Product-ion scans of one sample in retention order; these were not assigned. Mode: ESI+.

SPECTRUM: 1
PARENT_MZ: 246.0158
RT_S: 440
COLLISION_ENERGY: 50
61.1641 (75) | 84.9112 (999) | 133.3961 (83)
208.7254 (82) | 212.5822 (76) | 214.2066 (78)

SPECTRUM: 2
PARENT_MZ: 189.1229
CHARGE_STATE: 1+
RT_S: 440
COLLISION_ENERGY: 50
46.3708 (387) | 55.7453 (434) | 60.0806 (512)
70.1444 (397) | 130.0497 (999)

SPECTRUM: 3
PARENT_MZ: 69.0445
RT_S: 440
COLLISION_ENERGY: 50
57.4062 (113) | 60.5469 (106) | 69.0446 (999)

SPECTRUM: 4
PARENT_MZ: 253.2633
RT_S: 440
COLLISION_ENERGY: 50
85.0760 (650) | 171.9034 (423) | 202.9612 (453)
253.2643 (999)

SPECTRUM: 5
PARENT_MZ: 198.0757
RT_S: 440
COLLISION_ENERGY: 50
61.6343 (999) | 69.1330 (728) | 94.7501 (955)
94.7625 (880) | 96.3192 (800) | 184.7558 (825)

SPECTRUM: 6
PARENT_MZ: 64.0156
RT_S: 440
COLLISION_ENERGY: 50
43.2196 (928) | 44.3715 (999) | 48.6367 (879)
59.4713 (828)

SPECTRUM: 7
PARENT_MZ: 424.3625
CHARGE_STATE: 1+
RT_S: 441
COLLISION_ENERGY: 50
81.9488 (785) | 103.9592 (999) | 202.8759 (805)
300.0886 (818)

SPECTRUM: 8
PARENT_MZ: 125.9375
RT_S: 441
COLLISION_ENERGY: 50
47.6998 (175) | 84.9110 (999) | 108.0447 (207)

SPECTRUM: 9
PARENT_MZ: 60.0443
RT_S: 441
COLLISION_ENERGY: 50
42.0338 (23) | 43.0178 (363) | 56.8593 (10)
60.0443 (999)

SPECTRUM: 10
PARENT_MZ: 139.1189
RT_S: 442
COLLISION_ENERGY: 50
42.0338 (43) | 70.0652 (60) | 91.8979 (34)
92.1102 (122) | 97.0763 (38) | 98.0964 (70)
111.0917 (105) | 121.0398 (52) | 124.0994 (40)
139.1228 (999)

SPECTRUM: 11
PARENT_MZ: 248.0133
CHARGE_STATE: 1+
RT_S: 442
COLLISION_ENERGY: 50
86.9087 (999) | 88.8561 (156) | 108.0840 (149)
109.2357 (148) | 216.3751 (135)

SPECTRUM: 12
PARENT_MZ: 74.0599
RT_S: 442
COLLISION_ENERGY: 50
46.0651 (999) | 74.0599 (62)

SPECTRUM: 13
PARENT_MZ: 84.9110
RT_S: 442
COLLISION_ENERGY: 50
84.9111 (999)

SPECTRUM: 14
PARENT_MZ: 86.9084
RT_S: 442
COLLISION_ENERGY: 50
86.9085 (999)

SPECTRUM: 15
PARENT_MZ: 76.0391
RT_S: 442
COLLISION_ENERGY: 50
58.0651 (954) | 76.0393 (999)

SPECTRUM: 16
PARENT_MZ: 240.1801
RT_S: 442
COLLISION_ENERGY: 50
85.8894 (799) | 89.0601 (999) | 111.0248 (932)
143.8207 (774) | 179.8118 (977) | 221.1910 (796)

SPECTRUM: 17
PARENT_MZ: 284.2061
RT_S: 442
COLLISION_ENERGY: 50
65.5697 (903) | 124.4533 (868) | 178.7082 (999)
235.9440 (986)

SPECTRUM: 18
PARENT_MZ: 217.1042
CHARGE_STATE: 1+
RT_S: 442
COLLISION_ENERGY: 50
86.9619 (454) | 111.0329 (504) | 149.1386 (533)
156.0517 (458) | 192.1197 (457) | 217.1046 (999)

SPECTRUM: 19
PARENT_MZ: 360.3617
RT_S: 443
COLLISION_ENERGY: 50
58.0517 (416) | 58.0648 (579) | 91.0542 (801)
123.1605 (389) | 268.3004 (469) | 360.3654 (999)

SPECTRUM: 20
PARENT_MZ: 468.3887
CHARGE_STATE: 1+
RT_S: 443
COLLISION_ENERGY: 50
89.0600 (999) | 110.8047 (823) | 116.0427 (805)
122.4936 (743) | 164.4235 (883) | 167.1263 (813)
194.7169 (853)

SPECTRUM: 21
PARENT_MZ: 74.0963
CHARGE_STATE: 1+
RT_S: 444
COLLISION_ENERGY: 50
46.0651 (104) | 74.0964 (999)

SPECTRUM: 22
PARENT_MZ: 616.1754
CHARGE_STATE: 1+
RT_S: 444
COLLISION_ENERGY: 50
95.1268 (90) | 385.7174 (83) | 482.1169 (86)
483.1280 (217) | 497.1397 (613) | 498.1511 (912)
557.1619 (976) | 616.1746 (999)

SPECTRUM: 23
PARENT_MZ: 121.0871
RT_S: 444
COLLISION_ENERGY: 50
56.7756 (120) | 74.0786 (999) | 94.4893 (140)
108.7231 (118) | 121.0874 (313)

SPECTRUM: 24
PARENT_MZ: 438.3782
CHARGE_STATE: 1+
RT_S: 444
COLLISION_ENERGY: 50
64.2987 (855) | 67.8325 (884) | 87.1093 (998)
97.3239 (994) | 159.0404 (965) | 214.8431 (999)

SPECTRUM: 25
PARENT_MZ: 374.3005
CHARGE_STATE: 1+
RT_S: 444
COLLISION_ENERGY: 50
52.1472 (785) | 53.5065 (806) | 142.7321 (906)
291.6308 (999) | 346.9793 (886)

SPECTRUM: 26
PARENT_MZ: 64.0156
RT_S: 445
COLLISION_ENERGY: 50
41.8608 (999)

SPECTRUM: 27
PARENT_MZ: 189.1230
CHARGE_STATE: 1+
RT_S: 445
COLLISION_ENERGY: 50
48.9940 (459) | 60.0809 (625) | 69.0068 (477)
77.9666 (417) | 95.9224 (458) | 130.0498 (999)

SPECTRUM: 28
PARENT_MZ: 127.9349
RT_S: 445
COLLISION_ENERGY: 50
43.5373 (495) | 47.8186 (507) | 52.5430 (465)
55.7129 (474) | 74.0694 (460) | 86.9086 (999)
98.4755 (467)

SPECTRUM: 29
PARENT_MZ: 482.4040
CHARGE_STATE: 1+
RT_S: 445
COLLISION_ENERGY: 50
55.6418 (999) | 62.6829 (973) | 76.7718 (923)
94.0544 (805) | 109.3205 (814) | 131.2108 (895)
149.7598 (855)

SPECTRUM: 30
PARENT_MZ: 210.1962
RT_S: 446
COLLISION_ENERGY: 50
71.9982 (761) | 106.7416 (827) | 139.1228 (999)

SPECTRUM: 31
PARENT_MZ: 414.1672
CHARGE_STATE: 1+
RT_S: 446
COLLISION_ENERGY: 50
84.9112 (999) | 95.9471 (393) | 153.0324 (519)
282.0703 (410)

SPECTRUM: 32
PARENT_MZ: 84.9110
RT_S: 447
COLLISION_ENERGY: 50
84.9111 (999) | 84.9324 (5)

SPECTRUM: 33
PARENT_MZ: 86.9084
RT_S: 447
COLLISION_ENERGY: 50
86.9085 (999) | 86.9308 (5) | 87.0915 (7)

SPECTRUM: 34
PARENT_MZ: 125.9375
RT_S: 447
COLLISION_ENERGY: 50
40.4736 (123) | 42.4074 (138) | 43.4339 (135)
43.4976 (140) | 44.0391 (136) | 52.6920 (138)
65.1134 (152) | 78.8780 (175) | 84.9108 (999)

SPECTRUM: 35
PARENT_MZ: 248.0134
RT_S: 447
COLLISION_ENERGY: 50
53.7342 (39) | 57.2909 (35) | 66.5794 (36)
70.9667 (34) | 86.9085 (999) | 96.3847 (42)
131.5220 (38) | 136.0477 (34) | 190.5638 (39)
201.3194 (38)

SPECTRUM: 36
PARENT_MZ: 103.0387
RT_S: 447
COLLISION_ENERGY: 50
43.0177 (787) | 47.0246 (378) | 57.0334 (603)
58.0650 (433) | 85.0285 (963) | 86.0964 (546)
90.9787 (372) | 103.0391 (999)

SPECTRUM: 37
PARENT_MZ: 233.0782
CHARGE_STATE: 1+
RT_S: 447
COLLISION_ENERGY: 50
132.6610 (999)

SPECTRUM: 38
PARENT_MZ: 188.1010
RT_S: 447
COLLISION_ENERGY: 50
97.0743 (329) | 125.0692 (546) | 129.0643 (632)
142.0959 (999) | 171.0750 (432)

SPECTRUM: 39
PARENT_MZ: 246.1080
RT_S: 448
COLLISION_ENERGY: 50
58.0651 (15) | 59.0731 (22) | 60.0809 (43)
64.9629 (13) | 84.9111 (999) | 214.7512 (17)
229.0819 (62) | 233.8612 (17)

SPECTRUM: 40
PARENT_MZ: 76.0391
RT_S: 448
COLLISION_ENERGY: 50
66.5801 (676) | 76.0393 (999)

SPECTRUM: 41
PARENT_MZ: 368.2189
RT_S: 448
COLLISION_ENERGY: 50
51.3250 (999) | 62.4715 (792) | 74.5386 (844)
75.1805 (742) | 86.6318 (773) | 91.9288 (792)
102.4348 (730) | 111.2528 (782) | 134.2059 (846)
169.8804 (950) | 196.3697 (853)

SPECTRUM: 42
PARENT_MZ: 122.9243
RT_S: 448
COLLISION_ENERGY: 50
59.0676 (268) | 73.9821 (295) | 76.0943 (999)
80.0493 (718) | 95.0491 (484)

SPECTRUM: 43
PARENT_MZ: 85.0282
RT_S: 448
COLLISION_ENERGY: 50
84.9110 (999)

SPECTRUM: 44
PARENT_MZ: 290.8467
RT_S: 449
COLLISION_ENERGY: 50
72.4712 (61) | 93.9547 (63) | 102.7489 (63)
122.9242 (999) | 171.5176 (67)

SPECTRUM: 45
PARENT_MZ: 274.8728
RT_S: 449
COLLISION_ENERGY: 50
58.3875 (396) | 63.2962 (399) | 76.1217 (372)
79.6008 (347) | 83.9399 (346) | 87.5570 (374)
90.2693 (351) | 94.3552 (400) | 101.2777 (396)
102.1289 (445) | 122.9241 (999) | 230.4719 (391)

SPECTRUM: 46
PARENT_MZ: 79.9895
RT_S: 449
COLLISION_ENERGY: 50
40.2003 (822) | 40.4426 (795) | 43.0986 (792)
43.7273 (794) | 44.7675 (826) | 46.4621 (830)
50.1908 (771) | 57.0225 (860) | 59.1246 (904)
59.7511 (844) | 62.0865 (999) | 62.6947 (770)
69.0149 (816) | 73.1195 (902)

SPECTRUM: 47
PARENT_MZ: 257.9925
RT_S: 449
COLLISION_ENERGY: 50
56.2788 (910) | 94.6540 (999) | 131.4930 (935)
148.7986 (839)

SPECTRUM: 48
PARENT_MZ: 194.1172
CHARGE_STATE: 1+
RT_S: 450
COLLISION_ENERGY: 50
58.0652 (443) | 107.0492 (308) | 135.0440 (999)
194.1169 (677)

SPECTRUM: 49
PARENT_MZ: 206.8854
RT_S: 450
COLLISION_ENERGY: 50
47.1906 (144) | 76.3673 (159) | 77.9460 (160)
104.8690 (149) | 112.5468 (140) | 122.9244 (999)
141.5539 (164) | 156.7745 (158) | 157.4742 (148)

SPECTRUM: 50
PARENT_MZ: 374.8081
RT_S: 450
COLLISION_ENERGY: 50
64.6078 (788) | 65.8614 (578) | 102.2609 (673)
122.9246 (999) | 188.3743 (685)

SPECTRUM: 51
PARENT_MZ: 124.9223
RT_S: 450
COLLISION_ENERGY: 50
40.9612 (999) | 53.7858 (102) | 55.3915 (123)

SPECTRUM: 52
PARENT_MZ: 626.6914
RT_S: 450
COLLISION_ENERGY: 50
73.6466 (126) | 97.8578 (112) | 122.9243 (999)
135.8056 (148) | 206.8859 (456) | 216.5611 (137)
241.6964 (137)

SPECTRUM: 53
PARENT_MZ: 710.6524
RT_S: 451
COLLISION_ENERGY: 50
74.9783 (98) | 94.1190 (97) | 122.9244 (999)
148.9088 (101) | 187.8519 (98) | 206.8858 (384)
290.8440 (102)

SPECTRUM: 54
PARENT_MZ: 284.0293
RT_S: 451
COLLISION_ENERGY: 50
63.9327 (920) | 78.9469 (932) | 85.0824 (939)
103.2753 (999)

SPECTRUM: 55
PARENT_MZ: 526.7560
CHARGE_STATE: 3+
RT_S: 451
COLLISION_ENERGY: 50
174.7533 (879) | 183.1314 (903) | 370.3984 (799)
389.6430 (789) | 438.4861 (999) | 812.9328 (876)

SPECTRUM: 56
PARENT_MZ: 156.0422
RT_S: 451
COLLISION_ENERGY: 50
44.0209 (500) | 60.0523 (564) | 92.0655 (501)
136.8289 (547) | 149.1720 (507) | 156.0428 (999)

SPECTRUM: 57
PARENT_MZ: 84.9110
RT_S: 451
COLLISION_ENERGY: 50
84.9111 (999)

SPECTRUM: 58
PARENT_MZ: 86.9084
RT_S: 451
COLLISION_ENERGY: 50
40.4213 (24) | 40.8734 (21) | 47.7901 (25)
50.1695 (29) | 86.9085 (999)

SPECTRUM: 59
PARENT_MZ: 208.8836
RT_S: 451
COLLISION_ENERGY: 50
47.1896 (748) | 90.7680 (670) | 124.9228 (999)

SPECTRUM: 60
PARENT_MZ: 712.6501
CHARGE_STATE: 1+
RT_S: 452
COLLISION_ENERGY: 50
122.9245 (999) | 124.9228 (400) | 173.7901 (192)
200.9509 (170) | 206.8863 (366) | 208.8841 (309)
370.9992 (165) | 378.7851 (174) | 476.2091 (181)
600.0318 (207)

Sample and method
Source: Homo sapiens (uninfected)
Acquired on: Thermo Orbitrap Exploris 240
This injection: material: red blood cells; treatment: vehicle (DMSO); time: 8 h; health: uninfected; chromatography: HILIC; Atlantis Premier BEH Z-HILIC (100 x 2.1mm, 1.7um)
Project: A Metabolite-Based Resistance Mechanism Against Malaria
